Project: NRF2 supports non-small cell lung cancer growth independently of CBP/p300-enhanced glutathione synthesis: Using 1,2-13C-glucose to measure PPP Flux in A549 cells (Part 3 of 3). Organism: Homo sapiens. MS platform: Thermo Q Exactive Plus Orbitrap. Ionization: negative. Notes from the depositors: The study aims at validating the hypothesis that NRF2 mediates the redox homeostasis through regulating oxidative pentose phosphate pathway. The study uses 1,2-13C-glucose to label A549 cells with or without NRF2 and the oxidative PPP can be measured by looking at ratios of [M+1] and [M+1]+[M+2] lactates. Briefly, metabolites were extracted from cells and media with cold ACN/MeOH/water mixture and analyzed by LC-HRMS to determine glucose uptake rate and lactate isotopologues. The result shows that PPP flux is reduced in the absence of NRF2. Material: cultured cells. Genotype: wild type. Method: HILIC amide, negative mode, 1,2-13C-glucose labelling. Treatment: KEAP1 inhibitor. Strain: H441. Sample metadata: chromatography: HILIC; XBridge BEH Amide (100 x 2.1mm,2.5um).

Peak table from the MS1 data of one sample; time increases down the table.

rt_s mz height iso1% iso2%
98 133.041 4.5e5 - -
99 87.008 2.0e6 - -
99 89.014 2.1e6 - -
99 236.879 6.1e5 - -
99 263.984 3.3e5 - -
100 65.013 2.2e6 - -
100 87.044 1.5e6 - -
100 238.877 6.1e5 - -
100 148.906 5.7e5 - -
101 135.970 8.8e5 - -
101 248.847 3.2e5 - -
101 202.108 3.7e5 - -
101 88.047 2.8e5 - -
101 174.996 7.0e5 - -
101 181.013 4.0e5 - -
101 89.014 4.0e6 - -
101 146.907 1.2e6 - -
102 89.014 4.4e6 - -
103 137.986 9.5e5 - -
103 90.045 4.7e5 - -
103 249.101 3.2e5 - -
103 87.008 4.8e6 - -
103 89.014 4.4e6 10 -
103 146.965 2.6e6 - -
103 101.023 3.6e5 - -
104 89.989 4.5e5 - -
105 134.046 5.3e5 - -
105 428.837 5.2e5 - -
105 200.129 3.1e5 - -
105 248.847 3.3e5 - -
105 134.864 4.5e5 - -
106 89.014 5.0e6 - -
107 261.016 3.4e5 - -
107 168.066 1.2e6 10 -
107 132.867 7.9e5 - -
108 179.958 4.1e5 - -
108 61.017 4.3e6 - -
108 242.043 4.2e5 - -
108 270.073 4.1e5 - -
108 207.865 1.0e6 - -
108 426.839 5.6e5 - -
109 316.035 4.5e5 - -
109 292.802 3.5e5 - -
109 275.964 3.1e5 - -
109 205.867 4.3e6 - -
109 176.038 3.3e6 7 5
109 339.904 3.1e6 - -
109 134.894 1.3e6 - -
109 215.023 6.1e5 - -
109 189.943 2.7e5 - -
109 98.060 9.1e5 - -
109 131.034 6.7e5 - -
109 103.002 3.5e5 - -
109 294.800 4.6e5 - -
110 136.891 3.9e5 - -
110 338.910 2.7e5 - -
110 203.868 4.9e6 - -
110 90.044 5.4e5 - -
110 129.870 2.9e5 - -
110 267.884 4.2e5 - -
111 236.953 7.6e5 - -
111 342.908 4.6e5 - -
111 89.990 7.1e5 - -
111 106.040 1.6e6 - -
112 194.905 5.1e6 - -
112 122.975 1.2e6 - -
112 146.907 1.2e6 - -
112 65.013 2.1e6 - -
113 195.905 8.3e5 - -
113 200.016 7.5e5 - -
113 192.911 3.2e5 - -
113 216.853 2.8e5 - -
113 117.937 2.7e5 - -
114 99.008 4.7e5 - -
114 148.906 6.0e5 - -
114 327.135 3.2e5 - -
115 238.913 7.8e5 - -
115 161.935 5.3e5 - -
115 207.988 3.3e5 - -
115 203.026 3.3e6 - -
115 202.023 6.5e5 - -
116 160.935 4.8e6 - -
116 159.938 1.2e6 - -
116 172.021 8.8e5 - -
116 249.101 3.2e5 - -
116 219.000 3.1e5 - -
116 112.987 3.2e5 - -
117 180.949 4.0e5 - -
117 104.959 3.3e5 - -
117 148.906 5.5e5 - -
118 178.951 7.7e5 - -
118 61.017 4.0e6 - -
118 90.045 7.1e5 - -
118 272.930 3.0e5 - -
118 105.954 3.9e5 - -
118 269.882 3.6e5 - -
118 230.013 3.0e5 - -
119 90.044 3.4e5 - -
120 233.103 1.4e6 16 -
120 193.071 4.1e5 - -
